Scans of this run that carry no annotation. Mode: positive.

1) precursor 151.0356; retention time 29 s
strong (>30%): 128.0193 110.0088 105.0033 86.9923
medium (5-30%): 146.0291 123.0140 118.0354 100.0237 87.9930 82.0133

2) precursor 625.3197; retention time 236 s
strong (>30%): 622.0287
medium (5-30%): 623.0320 540.0052
weak (<5%): 558.0170 541.0108 477.9899 475.9935 455.9879 415.9728 393.9712

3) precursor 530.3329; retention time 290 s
strong (>30%): 530.3321
medium (5-30%): 513.3286 512.3207 236.1510 137.0587
weak (<5%): 391.2116 162.1149 144.1033

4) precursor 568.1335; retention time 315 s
strong (>30%): 490.1754 488.1780 408.2519
medium (5-30%): 491.1809 489.1786 409.2564 393.2274 390.2393
weak (<5%): 492.1788 172.0350

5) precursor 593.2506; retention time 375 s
strong (>30%): 535.2885
medium (5-30%): 536.2904 283.0180 190.0713
weak (<5%): 448.3205

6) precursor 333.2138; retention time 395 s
strong (>30%): 333.2147
medium (5-30%): 122.9787 104.9682 102.9517

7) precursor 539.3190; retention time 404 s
strong (>30%): 539.3182
medium (5-30%): 537.3019 287.2384 269.2290 203.1792 200.9549 171.1165 133.1004 121.1022 119.0843

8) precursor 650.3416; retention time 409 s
strong (>30%): 650.3432
medium (5-30%): 385.1760
weak (<5%): 528.2357 343.2185 296.1300 288.1604 164.1081

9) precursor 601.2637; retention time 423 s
strong (>30%): 601.2635
medium (5-30%): 270.9864 244.1339
weak (<5%): 542.3408 541.3337 345.0240 339.2930 288.9982 245.1362 134.0967

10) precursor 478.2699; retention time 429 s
strong (>30%): 478.2704
weak (<5%): 442.2902 341.3028 158.9642

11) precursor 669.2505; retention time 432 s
strong (>30%): 601.2620
medium (5-30%): 603.2619 602.2678
weak (<5%): 622.0287 541.3334 345.0194 200.9554

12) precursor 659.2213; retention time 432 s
strong (>30%): 602.2663 601.2640
medium (5-30%): 603.2686 541.3298
weak (<5%): 659.2220 515.3666 158.9632

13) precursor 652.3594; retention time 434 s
strong (>30%): 652.3566
medium (5-30%): 385.1706
weak (<5%): 386.1718 184.0744

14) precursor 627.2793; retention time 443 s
strong (>30%): 627.2798 624.0316
medium (5-30%): 345.0268 270.9894 226.9516
weak (<5%): 625.2997 592.2537 288.9958 274.1377

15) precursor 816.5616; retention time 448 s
strong (>30%): 816.5630
medium (5-30%): 184.0742
weak (<5%): 813.6756 800.5482 799.5599 798.5526 226.9561 200.9554 185.0765 158.9628

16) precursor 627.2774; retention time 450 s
strong (>30%): 627.2791
medium (5-30%): 625.0332 624.3535 624.0321 274.1455 270.9852
weak (<5%): 560.0240 345.0214 226.9530 200.9544

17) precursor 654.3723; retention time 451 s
strong (>30%): 654.3729
medium (5-30%): 385.1737 244.9800 200.9523

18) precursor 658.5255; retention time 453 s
strong (>30%): 658.5263
medium (5-30%): 655.3818
weak (<5%): 656.3822 601.2583 456.3683 420.2924

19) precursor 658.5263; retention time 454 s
strong (>30%): 658.5233
medium (5-30%): 655.3788
weak (<5%): 656.3817 601.2628 474.3826

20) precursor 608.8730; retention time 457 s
strong (>30%): 200.9533
medium (5-30%): 605.4354 184.0814

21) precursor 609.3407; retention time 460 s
strong (>30%): 609.3406
medium (5-30%): 607.3238 541.3344 336.9301 226.9558 200.9521 184.0746

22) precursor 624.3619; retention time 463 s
strong (>30%): 622.0293
medium (5-30%): 624.3618 540.0067
weak (<5%): 558.0171 477.9906 475.9917 455.9895 393.9711

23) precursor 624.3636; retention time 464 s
strong (>30%): 622.0289
medium (5-30%): 624.3618 540.0072 477.9894
weak (<5%): 558.0181 475.9939 455.9883 393.9725

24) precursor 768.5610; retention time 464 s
strong (>30%): 768.5628
medium (5-30%): 750.5515
weak (<5%): 766.5574 751.5518 474.3865 226.9525 184.0755 158.9634

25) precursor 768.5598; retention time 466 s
strong (>30%): 768.5615
medium (5-30%): 750.5550
weak (<5%): 752.5538 751.5526 474.3869 456.3741 277.1764 226.9504 184.0707 158.9656

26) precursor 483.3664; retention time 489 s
strong (>30%): 483.3666
medium (5-30%): 481.2804 349.2111

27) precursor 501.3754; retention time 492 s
strong (>30%): 501.3770
medium (5-30%): 158.9638
weak (<5%): 226.9508 90.9752

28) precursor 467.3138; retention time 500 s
strong (>30%): 261.1471
medium (5-30%): 467.3138 262.1496

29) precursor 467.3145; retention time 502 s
strong (>30%): 261.1471
medium (5-30%): 467.3151 262.1491
weak (<5%): 263.1523 184.8892

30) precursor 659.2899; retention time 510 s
strong (>30%): 659.2892
medium (5-30%): 453.2431 200.9537
weak (<5%): 226.8806

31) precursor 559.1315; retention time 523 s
strong (>30%): 559.1328
medium (5-30%): 184.8920
weak (<5%): 226.9505 179.0693

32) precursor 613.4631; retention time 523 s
strong (>30%): 613.4639
medium (5-30%): 611.3422 539.2422 472.4522
weak (<5%): 610.3303 540.2352

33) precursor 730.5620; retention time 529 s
strong (>30%): 730.5619 184.0735
medium (5-30%): 507.3655
weak (<5%): 728.5211 545.4522 544.5083 446.3529 146.9830 125.0000

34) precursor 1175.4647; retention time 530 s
strong (>30%): 590.2474 589.2444 588.2318 587.2298
medium (5-30%): 591.2512

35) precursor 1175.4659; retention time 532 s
strong (>30%): 589.2435 588.2325 587.2297
medium (5-30%): 590.2473
weak (<5%): 591.2532

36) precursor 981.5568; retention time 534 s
strong (>30%): 981.5549
medium (5-30%): 679.3308
weak (<5%): 820.5161 819.5073 706.3557 705.3455 680.3287 347.0988

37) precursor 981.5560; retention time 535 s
strong (>30%): 981.5552
medium (5-30%): 679.3291
weak (<5%): 819.4978 706.3552 705.3466 681.3338 680.3327 347.0988

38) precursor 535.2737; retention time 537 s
strong (>30%): 535.2726
medium (5-30%): 507.2725
weak (<5%): 448.2271 447.2190 435.2563 434.2387 282.2819 226.8749 184.8899 123.1173

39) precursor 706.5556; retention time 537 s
strong (>30%): 706.5618 184.0736
weak (<5%): 704.5575 226.9490 200.9476 185.0777 143.1424

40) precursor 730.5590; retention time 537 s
strong (>30%): 730.5566 184.0742
medium (5-30%): 320.8664
weak (<5%): 626.4792 625.4758 200.9546 185.0785 146.9809

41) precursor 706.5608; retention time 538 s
strong (>30%): 706.5624 184.0737
weak (<5%): 704.5353 185.0766 184.8853

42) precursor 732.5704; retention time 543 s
strong (>30%): 732.5769 730.5592 184.0735
medium (5-30%): 729.5521 446.3520 185.0761
weak (<5%): 523.3831 504.3735 144.1016 86.0958

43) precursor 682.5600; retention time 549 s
strong (>30%): 682.5621
weak (<5%): 200.9524

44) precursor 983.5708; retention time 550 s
strong (>30%): 983.5690
medium (5-30%): 681.3470
weak (<5%): 981.5555 821.5184 705.3370 682.3443

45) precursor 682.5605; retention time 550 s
strong (>30%): 682.5600
medium (5-30%): 446.3477
weak (<5%): 428.3318

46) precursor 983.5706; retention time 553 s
strong (>30%): 983.5698
weak (<5%): 981.5544 707.3611 681.3450 679.3335 365.1037

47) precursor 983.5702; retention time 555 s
strong (>30%): 983.5735
medium (5-30%): 981.5643
weak (<5%): 681.3512 679.3328

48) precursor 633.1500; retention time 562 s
strong (>30%): 633.1510
medium (5-30%): 631.4604 184.8920
weak (<5%): 321.1678 226.8765 145.0532

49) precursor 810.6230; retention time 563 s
strong (>30%): 810.6231 808.6094 184.0736
weak (<5%): 807.5875 522.3828 506.3830 504.3696 185.0785 125.0022

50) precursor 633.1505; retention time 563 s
strong (>30%): 633.1506
weak (<5%): 631.4852 358.0635 184.8914 158.9624

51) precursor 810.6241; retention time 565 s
strong (>30%): 810.6249 808.6077 184.0739
weak (<5%): 807.5941 522.3831 506.3839 504.3694 185.0766

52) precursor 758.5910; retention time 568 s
strong (>30%): 758.5939
medium (5-30%): 653.5120 619.4716 184.0744
weak (<5%): 756.5673 755.5430 696.4650 654.5171 652.5045 474.3799

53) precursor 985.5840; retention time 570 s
strong (>30%): 985.5842 819.5010
medium (5-30%): 983.5726 821.5066 820.5082
weak (<5%): 653.1918

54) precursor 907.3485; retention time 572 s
strong (>30%): 907.3503
weak (<5%): 820.5201 819.5112 305.9854

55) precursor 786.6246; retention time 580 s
strong (>30%): 786.6234
medium (5-30%): 784.6077 184.0734
weak (<5%): 783.5793 680.5314 679.5264 522.3748 482.3887 284.8156 185.0767

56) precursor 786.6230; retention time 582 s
strong (>30%): 786.6241
medium (5-30%): 784.6083 184.0740
weak (<5%): 783.5762 680.5324 645.4836 522.3752 500.3925 284.8155 185.0769

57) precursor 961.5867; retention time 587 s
strong (>30%): 961.5853
medium (5-30%): 659.3621
weak (<5%): 822.5226 821.5198 799.5274 706.3527 705.3455 660.3665 216.9258 190.9015

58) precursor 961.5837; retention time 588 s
strong (>30%): 961.5845
medium (5-30%): 821.5174 659.3633
weak (<5%): 823.5247 822.5240 797.5156 705.3503 660.3611 284.8141

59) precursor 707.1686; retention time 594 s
strong (>30%): 707.1687
medium (5-30%): 705.5511 704.5461 184.0733
weak (<5%): 446.3522 284.8127 236.1500 184.8928

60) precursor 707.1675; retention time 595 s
strong (>30%): 707.1682
medium (5-30%): 184.0734
weak (<5%): 705.5472 704.5454 494.3508 446.3471 356.0697 236.1502 184.8903 82.9480

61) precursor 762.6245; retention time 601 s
strong (>30%): 762.6234 760.6083
weak (<5%): 759.5953 621.4832 474.3856 226.9512 184.0742

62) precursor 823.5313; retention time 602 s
strong (>30%): 823.5321
medium (5-30%): 519.2985 184.0752
weak (<5%): 821.6089 821.5203 653.3390 521.3090 520.2943 517.2774 284.8142

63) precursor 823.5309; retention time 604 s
strong (>30%): 823.5315
medium (5-30%): 521.3104 519.2927
weak (<5%): 545.3069 544.2988 543.2946 522.3107 520.2969 216.9232 184.0736

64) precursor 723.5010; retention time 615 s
strong (>30%): 723.5034
medium (5-30%): 496.2948 495.2934 469.2767 352.7995 216.9222
weak (<5%): 284.8110 218.9227 190.9016 184.8910

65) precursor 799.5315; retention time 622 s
strong (>30%): 799.5331
medium (5-30%): 543.2946 497.3076
weak (<5%): 544.2901 498.3123 475.3299 314.2769 226.9535 190.9008 158.9642

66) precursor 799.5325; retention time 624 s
strong (>30%): 799.5300
medium (5-30%): 543.2899 541.1221 498.3145 497.3128 347.0996 226.9529 191.9033 190.9023 158.9645

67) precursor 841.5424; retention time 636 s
strong (>30%): 841.5407
medium (5-30%): 838.5045 775.5444 559.2926 537.3058 342.7755 216.9249 200.9529
weak (<5%): 538.3087 352.7993

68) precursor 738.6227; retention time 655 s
strong (>30%): 738.6258
medium (5-30%): 736.6078 226.9523 216.9214 200.9531 158.9642
weak (<5%): 735.5905 735.4888 474.3710 90.9756

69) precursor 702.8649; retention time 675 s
strong (>30%): 226.9525
medium (5-30%): 362.9266 227.9541 158.9637 90.9755
weak (<5%): 430.9136 294.9424 216.9225 200.9516 159.9682

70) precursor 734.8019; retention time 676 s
strong (>30%): 226.9523
medium (5-30%): 362.9257 294.9406 158.9642 90.9762
weak (<5%): 732.5671 691.5176 430.9079 227.9561 200.9541

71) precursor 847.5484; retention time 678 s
strong (>30%): 780.5660 779.5635
medium (5-30%): 781.5749 523.3245 336.9270 226.9512 200.9530
weak (<5%): 801.5419 497.3060 158.9657

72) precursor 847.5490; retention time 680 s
strong (>30%): 780.5703 779.5656
medium (5-30%): 781.5777 523.3242 336.9289 226.9526 200.9528 158.9644
weak (<5%): 801.5411 216.9233

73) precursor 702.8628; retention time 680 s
strong (>30%): 226.9521
medium (5-30%): 430.9142 362.9270 158.9641 90.9760
weak (<5%): 294.9423 200.9510 159.9701

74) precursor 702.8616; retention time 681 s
strong (>30%): 226.9525
medium (5-30%): 430.9127 362.9279 294.9419 227.9579 200.9532 158.9645 90.9761

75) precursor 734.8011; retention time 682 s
strong (>30%): 226.9521
medium (5-30%): 362.9284 294.9420 158.9649
weak (<5%): 732.5712 691.5110 673.5005 430.9204 227.9547 90.9770

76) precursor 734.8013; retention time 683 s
strong (>30%): 226.9523
medium (5-30%): 362.9251 158.9643 90.9758
weak (<5%): 691.5051 673.4977 430.9137 294.9448 227.9563 200.9516

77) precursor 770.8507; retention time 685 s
strong (>30%): 226.9517
medium (5-30%): 430.9140 362.9281 294.9377 227.9546 158.9640
weak (<5%): 363.9329 228.9556 200.9507 90.9768

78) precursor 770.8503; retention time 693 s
strong (>30%): 226.9523
medium (5-30%): 430.9144 362.9265 294.9402 158.9646
weak (<5%): 498.9072 227.9565 200.9513 90.9755

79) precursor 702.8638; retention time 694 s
strong (>30%): 226.9526
medium (5-30%): 362.9277 294.9380 158.9646 90.9762
weak (<5%): 430.9153 227.9544 200.9535

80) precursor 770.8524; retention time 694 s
strong (>30%): 226.9520
medium (5-30%): 430.9138 362.9278 294.9417 158.9642 90.9763
weak (<5%): 227.9554 200.9496

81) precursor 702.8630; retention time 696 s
strong (>30%): 226.9522
medium (5-30%): 362.9276 294.9418 158.9641 90.9756
weak (<5%): 430.9136 227.9557

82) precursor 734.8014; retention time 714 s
strong (>30%): 226.9518
medium (5-30%): 430.9135 362.9272 158.9644 90.9765
weak (<5%): 691.5077 673.5018 294.9415 227.9541 200.9534

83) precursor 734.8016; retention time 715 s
strong (>30%): 226.9520
medium (5-30%): 362.9264 158.9639 90.9758
weak (<5%): 430.9138 363.9351 294.9408 227.9564

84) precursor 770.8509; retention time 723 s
strong (>30%): 226.9522
medium (5-30%): 430.9131 362.9266 294.9404 158.9644
weak (<5%): 498.9012 227.9551 90.9764

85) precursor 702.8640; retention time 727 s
strong (>30%): 226.9521
medium (5-30%): 430.9131 362.9263 158.9642 90.9759
weak (<5%): 294.9397 227.9557

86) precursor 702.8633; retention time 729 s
strong (>30%): 226.9522
medium (5-30%): 430.9131 362.9270 158.9642 90.9762
weak (<5%): 294.9391 227.9550

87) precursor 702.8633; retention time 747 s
strong (>30%): 226.9521
medium (5-30%): 430.9143 362.9266 158.9641 90.9762
weak (<5%): 294.9404 227.9555

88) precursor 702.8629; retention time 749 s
strong (>30%): 226.9521
medium (5-30%): 430.9144 362.9268 227.9550 158.9643 90.9756
weak (<5%): 294.9393 228.9560

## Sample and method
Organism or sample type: Kyphosus vaigiensis
Acquired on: maXis
Preparation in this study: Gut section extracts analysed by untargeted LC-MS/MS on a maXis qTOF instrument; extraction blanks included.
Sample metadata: material: stomach; treatment: wild diet; setting: wild-caught
Study: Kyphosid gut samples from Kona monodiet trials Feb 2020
